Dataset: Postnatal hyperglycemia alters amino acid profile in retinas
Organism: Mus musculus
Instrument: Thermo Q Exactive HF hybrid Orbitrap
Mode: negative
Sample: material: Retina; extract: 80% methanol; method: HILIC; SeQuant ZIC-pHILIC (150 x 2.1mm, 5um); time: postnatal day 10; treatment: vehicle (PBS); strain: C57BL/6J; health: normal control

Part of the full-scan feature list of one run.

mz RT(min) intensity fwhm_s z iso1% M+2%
90.009 8.68 3.0e4 7 - - -
147.066 8.68 3.0e4 34 - - -
91.039 8.68 2.6e4 6 - - -
198.077 8.68 2.6e4 8 - - -
172.062 8.68 2.5e4 6 - - -
190.072 8.68 2.5e4 15 - - -
173.082 8.68 2.4e4 8 - - -
213.089 8.68 2.3e4 9 - - -
116.024 8.68 1.7e4 18 - - -
158.046 8.68 1.7e4 11 - - -
150.074 8.70 6.2e4 12 - - -
293.997 8.70 2.9e4 19 - - -
125.034 8.70 2.7e4 20 - - -
233.029 8.70 2.3e4 15 - - -
364.051 8.70 1.8e4 16 - - -
85.028 8.72 1.5e5 26 - - -
294.993 8.72 1.2e5 20 - - -
345.055 8.72 9.5e4 13 1 10 -
234.024 8.72 8.3e4 17 - - -
154.086 8.72 2.1e4 58 - - -
205.999 8.72 1.9e4 17 - - -
383.046 8.74 1.7e5 20 - - -
212.016 8.74 1.6e5 17 1 7 -
150.009 8.74 4.6e4 20 - - -
277.988 8.74 3.0e4 18 - - -
94.996 8.74 2.9e4 11 - - -
336.898 8.74 2.8e4 20 - - -
215.103 8.74 2.4e4 19 - - -
252.008 8.74 2.3e4 19 - - -
372.970 8.74 2.1e4 20 - - -
198.953 8.74 1.8e4 162 - - -
145.051 8.81 9.1e4 13 1 10 -
136.050 8.81 6.2e4 25 - - -
150.066 8.81 4.3e4 36 - - -
95.024 8.81 3.2e4 15 - - -
149.046 8.81 3.0e4 22 - - -
194.939 8.81 2.7e4 21 - - -
90.009 8.81 2.5e4 11 - - -
91.039 8.81 2.4e4 6 - - -
175.061 8.81 2.4e4 7 - - -
